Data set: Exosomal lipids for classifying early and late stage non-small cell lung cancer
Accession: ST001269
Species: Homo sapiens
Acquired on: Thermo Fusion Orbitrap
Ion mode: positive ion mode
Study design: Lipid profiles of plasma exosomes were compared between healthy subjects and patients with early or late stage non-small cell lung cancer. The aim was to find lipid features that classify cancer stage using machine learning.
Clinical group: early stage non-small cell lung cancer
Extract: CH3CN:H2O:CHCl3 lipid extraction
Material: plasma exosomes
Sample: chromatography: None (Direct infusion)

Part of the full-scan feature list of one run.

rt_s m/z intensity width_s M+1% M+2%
149 1008.908 6.2e4 226 - -
149 768.554 5.8e4 48 - -
149 371.358 5.1e4 129 - -
149 776.599 4.9e4 43 - -
155 1329.218 6.0e4 81 - -
160 881.757 2.1e5 145 - -
160 697.658 7.7e4 199 - -
160 333.204 5.9e4 65 - -
160 267.159 5.9e4 86 - -
165 253.143 6.9e4 92 - -
171 430.265 6.8e4 140 - -
171 203.107 5.6e4 86 - -
171 488.343 5.0e4 129 - -
176 472.275 1.8e5 43 - -
176 389.257 1.8e5 108 - -
176 604.354 1.7e5 59 - -
176 415.254 8.2e4 118 - -
176 652.500 7.0e4 70 - -
176 384.223 6.8e4 70 - -
176 312.326 5.5e4 38 - -
182 548.504 1.2e6 38 37 -
182 432.280 9.7e5 108 19 -
182 520.333 5.9e5 183 23 -
182 553.459 2.7e5 32 38 -
182 560.328 2.1e5 65 28 -
182 516.302 1.9e5 54 - -
182 648.380 1.2e5 70 - -
182 428.249 1.2e5 75 - -
182 520.421 9.2e4 48 - -
182 475.415 8.9e4 22 - -
182 564.447 8.5e4 92 - -
182 692.406 7.5e4 43 - -
182 304.261 7.2e4 232 - -
182 562.343 6.0e4 38 - -
182 611.501 5.3e4 43 - -
187 476.307 7.9e5 108 22 -
187 583.470 1.9e5 162 42 -
187 608.473 9.7e4 81 - -
187 474.291 6.0e4 102 - -
187 518.317 5.6e4 59 - -
187 490.322 5.4e4 97 - -
192 564.359 4.2e5 194 25 -
192 332.316 8.9e4 172 - -
192 302.269 7.5e4 70 - -
192 696.438 6.0e4 140 - -
192 744.554 5.1e4 65 - -
198 900.801 3.2e5 48 - -
198 808.585 3.0e5 48 - -
198 446.296 6.7e4 199 - -
198 759.638 6.5e4 242 - -
198 570.458 6.3e4 81 - -
198 1000.788 5.6e4 48 - -
198 441.298 5.6e4 38 - -
198 402.270 5.4e4 162 - -
198 584.427 4.8e4 81 - -
203 229.272 4.3e4 38 - -
208 761.588 6.8e5 86 - -
208 611.184 6.0e4 242 - -
225 900.801 2.7e5 22 - -
230 488.343 6.0e4 65 - -
235 881.756 1.9e5 38 - -
241 810.601 9.6e5 113 - -
241 848.770 6.1e5 97 - -
241 900.801 4.2e5 54 - -
241 1324.262 8.8e4 162 107 -
241 701.559 7.0e4 65 - -
241 767.768 7.0e4 65 - -
241 856.724 6.5e4 70 - -
241 490.322 6.4e4 32 - -
241 899.774 6.2e4 38 - -
241 823.758 6.2e4 92 - -
241 756.635 5.7e4 70 - -
241 367.336 5.6e4 86 - -
241 544.494 4.7e4 54 - -
246 634.876 1.4e5 86 - -
246 702.864 8.2e4 151 - -
246 624.847 6.9e4 54 - -
246 923.789 5.7e4 86 - -
252 460.254 8.9e4 226 - -
252 228.232 6.5e4 221 - -
252 696.608 5.8e4 43 - -
252 692.835 5.7e4 38 - -
252 1196.825 5.0e4 48 - -
257 1022.770 5.1e4 48 - -
262 274.274 7.8e4 253 - -
262 504.338 7.6e4 258 - -
262 832.241 5.2e4 97 - -
262 312.326 4.7e4 70 - -
262 315.309 4.6e4 54 - -
268 674.593 9.5e4 237 - -
268 757.557 6.8e4 237 - -
268 366.373 6.2e4 253 - -
273 735.573 6.8e4 113 - -
273 835.604 6.5e4 258 - -
273 760.218 5.6e4 145 - -
278 299.314 7.6e4 237 - -
278 205.159 6.9e4 38 - -
278 359.204 6.5e4 226 - -
278 879.820 6.3e4 102 - -
278 644.625 4.7e4 70 - -
284 410.472 8.5e4 194 - -
284 682.640 7.3e4 248 - -
284 669.629 6.6e4 221 - -
284 600.394 6.6e4 258 - -
284 726.725 6.3e4 113 - -
284 371.358 6.3e4 97 - -
284 328.357 6.3e4 205 - -
284 714.676 6.0e4 32 - -
289 161.096 2.8e5 108 - -
289 881.757 2.2e5 38 - -
289 272.258 1.6e5 75 - -
289 303.193 1.3e5 48 - -
289 281.175 1.0e5 70 - -
289 256.300 9.3e4 172 - -
289 854.729 8.9e4 242 - -
289 336.251 8.5e4 210 - -
289 474.291 8.1e4 38 - -
289 687.442 7.8e4 205 - -
289 258.170 7.8e4 183 - -
289 903.741 7.4e4 253 - -
289 197.117 7.1e4 48 - -
289 297.170 6.8e4 27 - -
289 469.329 6.8e4 232 - -
289 433.331 6.7e4 102 - -
289 688.603 6.4e4 97 - -
289 526.556 6.4e4 92 - -
295 195.102 2.5e6 75 9 -
295 244.263 2.1e6 162 13 -
295 288.290 1.9e6 226 17 -
295 388.254 1.0e6 38 - -
295 344.228 8.6e5 210 - -
295 529.462 8.2e5 32 41 -
295 272.295 6.6e5 167 17 -
295 209.117 6.6e5 54 10 -
295 316.321 5.3e5 194 18 -
295 258.279 3.7e5 215 18 -
295 327.201 3.6e5 205 - -
295 902.817 3.1e5 70 - -
295 314.305 3.0e5 242 - -
295 736.543 3.0e5 75 48 -
295 694.496 2.9e5 43 45 -
295 331.224 2.3e5 48 - -
295 283.190 2.3e5 38 - -
295 268.263 2.3e5 226 - -
295 304.285 2.2e5 70 - -
295 578.514 2.1e5 65 42 -
295 300.326 2.1e5 183 - -
295 241.143 2.1e5 48 - -
295 239.128 2.0e5 54 - -
295 371.228 1.9e5 38 - -
295 472.275 1.7e5 27 - -
295 207.174 1.7e5 59 - -
295 473.399 1.7e5 32 - -
295 173.450 1.7e5 32 - -
295 336.326 1.7e5 38 - -
295 665.461 1.7e5 167 - -
295 333.204 1.5e5 38 - -
295 299.185 1.5e5 48 - -
295 217.084 1.4e5 113 - -
295 369.384 1.4e5 59 - -
295 271.154 1.4e5 48 - -
295 569.454 1.1e5 167 - -
295 299.162 1.1e5 215 - -
295 411.431 1.0e5 59 - -
295 606.546 1.0e5 48 - -
295 295.190 1.0e5 38 - -
295 722.681 9.8e4 59 - -
295 291.195 9.6e4 59 - -
295 207.138 9.6e4 75 - -
295 564.499 9.4e4 167 - -
295 670.641 9.3e4 199 - -
295 852.802 9.2e4 135 - -
295 227.128 9.1e4 151 - -
295 386.238 8.5e4 183 - -
295 233.154 8.3e4 43 - -
295 352.246 8.2e4 248 - -
295 359.256 8.0e4 38 - -
295 317.209 8.0e4 38 - -
295 904.833 7.8e4 81 - -
295 372.259 7.6e4 108 - -
295 430.301 7.6e4 108 - -
295 286.201 7.5e4 54 - -
295 731.741 7.3e4 48 - -
295 459.416 7.3e4 92 - -
295 259.167 7.1e4 43 - -
295 670.662 7.0e4 81 - -
295 188.128 7.0e4 248 - -
295 402.270 6.9e4 27 - -
295 257.138 6.9e4 27 - -
295 180.138 6.8e4 43 - -
295 223.096 6.8e4 48 - -
295 270.206 6.1e4 27 - -
295 692.634 5.7e4 97 - -
300 219.174 4.1e6 59 14 -
300 193.122 2.4e6 54 9 -
300 221.154 1.4e6 38 12 -
300 179.107 5.1e5 59 - -
300 255.159 3.7e5 48 - -
300 249.185 3.5e5 48 - -
300 225.112 2.4e5 48 - -
300 223.133 2.2e5 59 - -
300 186.222 2.2e5 108 - -
300 277.216 1.9e5 54 - -
300 237.148 1.9e5 54 - -
300 269.175 1.9e5 59 - -
300 221.117 1.8e5 194 - -
300 251.164 1.6e5 48 - -
300 217.159 1.5e5 54 - -
300 191.107 1.5e5 54 - -
300 200.126 1.4e5 38 - -
300 267.159 1.3e5 38 - -
300 269.138 1.2e5 38 - -
300 225.148 1.1e5 59 - -
300 312.253 1.1e5 48 - -
300 275.162 1.1e5 43 - -
300 253.143 1.1e5 32 - -
300 265.180 1.0e5 54 - -
300 280.263 9.8e4 188 - -
300 195.138 9.6e4 70 - -
300 295.227 9.4e4 43 - -
300 346.295 9.2e4 48 - -
300 689.694 9.0e4 48 - -
300 167.070 8.9e4 102 - -
300 311.222 7.6e4 32 - -
300 327.217 7.4e4 38 - -
300 628.588 7.3e4 129 - -
300 263.164 7.2e4 22 - -
300 325.201 7.1e4 27 - -
300 415.254 7.1e4 48 - -
300 211.096 6.9e4 38 - -
300 281.211 6.5e4 54 - -
300 279.195 6.1e4 38 - -
300 227.164 6.0e4 226 - -
300 203.107 5.8e4 22 - -
317 203.081 9.1e4 18 - -
317 189.070 3.7e3 70 16 -
317 190.065 8.7e2 70 - -
317 777.089 6.3e2 65 - -
323 1214.341 2.7e3 41 - -
323 777.181 7.6e2 29 - -
323 777.175 7.6e2 41 - -
323 959.478 3.9e2 41 - -
323 777.188 3.8e2 41 - -
328 205.092 2.3e3 70 - -
328 214.065 1.0e3 70 - -
328 345.374 4.8e2 70 - -
328 959.399 3.3e2 41 - -
328 203.089 3.3e2 59 - -
334 200.062 1.5e3 53 - -
334 202.074 9.9e2 29 - -
334 218.073 5.5e2 41 - -
334 459.868 5.4e2 47 - -
334 205.088 4.7e2 70 - -
340 202.075 9.9e2 70 - -
340 1585.877 8.3e2 53 - -
340 777.065 5.2e2 70 - -
340 777.075 5.0e2 59 - -
340 202.072 4.9e2 70 - -
340 345.364 4.9e2 70 - -
340 959.367 4.7e2 70 - -
340 345.367 4.6e2 70 - -
346 202.078 4.9e5 23 19 -
346 459.881 6.4e2 23 - -
346 219.080 5.8e2 70 - -
346 777.201 5.3e2 35 - -
346 1586.127 5.3e2 41 - -
346 959.509 4.7e2 35 - -
346 345.421 4.3e2 23 - -
346 178.078 4.0e2 70 - -
346 619.357 2.2e2 65 - -
352 1214.372 1.3e3 53 - -
352 1214.322 1.2e3 18 - -
352 1586.076 3.9e2 47 - -
352 1570.466 3.5e2 70 - -
352 215.069 2.5e2 41 - -
352 187.224 2.2e2 59 - -
358 1585.918 7.2e2 70 - -
358 345.377 4.2e2 53 - -
358 203.088 4.0e2 41 - -
364 202.078 5.1e5 29 - -
364 216.081 7.7e2 70 - -
364 206.105 4.6e2 70 - -
370 205.097 1.4e3 70 - -
370 1214.140 1.0e3 53 - -
370 192.093 9.6e2 70 - -
370 202.083 4.0e2 70 - -
370 201.644 3.6e2 70 - -
370 187.213 2.3e2 35 - -
375 204.084 7.9e3 70 - -
398 678.479 2.5e6 27 38 -
398 634.453 2.3e6 27 32 5
398 722.505 2.2e6 27 38 6
398 590.426 1.9e6 27 35 5
398 766.531 1.6e6 27 41 7
398 353.136 1.6e6 27 21 -
398 546.400 1.5e6 27 31 -
398 502.374 1.0e6 27 27 -
398 810.557 7.5e5 27 45 -
398 665.272 6.1e5 27 45 -
398 458.348 5.8e5 27 22 -
398 402.228 4.5e5 22 31 -
398 182.190 4.3e5 22 - -
398 683.283 4.1e5 27 33 -
398 371.147 3.5e5 27 - -
398 458.322 3.4e5 27 55 -
398 854.584 3.4e5 27 47 -
398 436.309 3.3e5 27 49 -
398 214.253 2.9e5 22 - -
398 808.585 2.8e5 54 - -
398 594.161 2.5e5 22 - -
398 480.335 2.5e5 27 56 -
398 414.296 2.4e5 27 59 -
398 660.317 2.1e5 22 39 -
398 502.348 1.9e5 22 67 -
398 384.217 1.8e5 22 - -
398 898.610 1.8e5 22 34 -
398 348.181 1.5e5 27 - -
398 692.495 1.5e5 27 - -
398 648.468 1.5e5 22 - -
398 736.521 1.4e5 27 - -
398 414.321 1.4e5 27 - -
398 386.186 1.3e5 22 - -
398 714.364 1.3e5 22 - -
398 604.442 1.3e5 27 - -
398 413.266 1.3e5 38 - -
398 355.105 1.2e5 22 - -
398 560.416 1.2e5 27 - -
398 726.573 1.2e5 22 - -
398 732.374 1.1e5 27 - -
398 524.361 1.1e5 22 - -
398 282.191 1.1e5 32 - -
398 444.405 1.0e5 38 - -
398 682.547 1.0e5 27 - -
398 906.260 9.9e4 27 - -
398 980.278 9.7e4 22 - -
398 609.246 9.2e4 27 - -
398 556.442 9.0e4 22 - -
398 388.183 8.6e4 22 - -
398 638.521 8.6e4 22 - -
398 1054.297 8.5e4 22 - -
398 242.284 7.8e4 76 - -
398 942.636 7.5e4 27 - -
398 427.378 7.3e4 38 - -
398 430.265 7.2e4 108 - -
398 386.238 7.1e4 113 - -
398 414.270 6.9e4 70 - -
398 233.190 6.1e4 27 - -
398 995.419 6.1e4 22 - -
398 240.152 6.1e4 102 - -
398 770.600 5.9e4 38 - -
398 326.217 5.7e4 32 - -
398 698.255 5.5e4 49 - -
398 768.554 5.2e4 43 - -
398 512.416 5.2e4 33 - -
398 644.495 4.4e4 33 - -
404 761.588 5.8e5 97 - -
404 877.805 5.0e5 38 - -
404 217.107 8.5e4 22 - -
404 759.637 5.7e4 54 - -
404 402.270 5.2e4 183 - -
415 900.801 2.7e5 60 - -
415 173.449 8.1e4 49 - -
415 474.291 5.4e4 81 - -
415 759.587 5.1e4 48 - -
415 650.432 4.7e4 102 - -
415 296.295 4.1e4 48 - -
415 362.330 3.6e4 97 - -
431 624.847 6.3e4 65 - -
436 556.860 6.5e4 189 - -
447 476.199 5.1e4 194 - -
447 1321.161 4.8e4 86 - -
447 358.244 4.1e4 54 - -
452 472.275 5.5e4 113 - -
452 428.249 5.1e4 70 - -
452 488.872 4.6e4 65 - -
452 269.267 4.1e4 108 - -
452 604.354 3.8e4 81 - -
452 227.164 3.8e4 75 - -
452 564.499 3.8e4 48 - -
458 516.302 5.9e4 92 - -
463 686.200 4.3e4 43 - -
463 692.835 4.0e4 48 - -
468 686.418 4.5e4 135 - -
468 893.700 4.2e4 22 - -
468 414.321 3.6e4 27 - -
474 808.585 2.6e5 48 - -
474 865.668 4.2e4 135 - -
474 744.590 4.1e4 86 - -
479 905.836 4.9e4 183 - -
479 582.416 4.4e4 65 - -
479 664.448 4.0e4 70 - -
479 689.694 3.8e4 92 - -
485 616.773 6.7e4 43 - -
485 745.643 3.8e4 48 - -
490 810.601 9.1e5 130 - -
490 848.770 6.0e5 232 - -
490 900.801 4.0e5 59 - -
490 776.599 6.0e4 151 - -
490 862.786 5.7e4 140 - -
490 879.819 5.6e4 141 - -
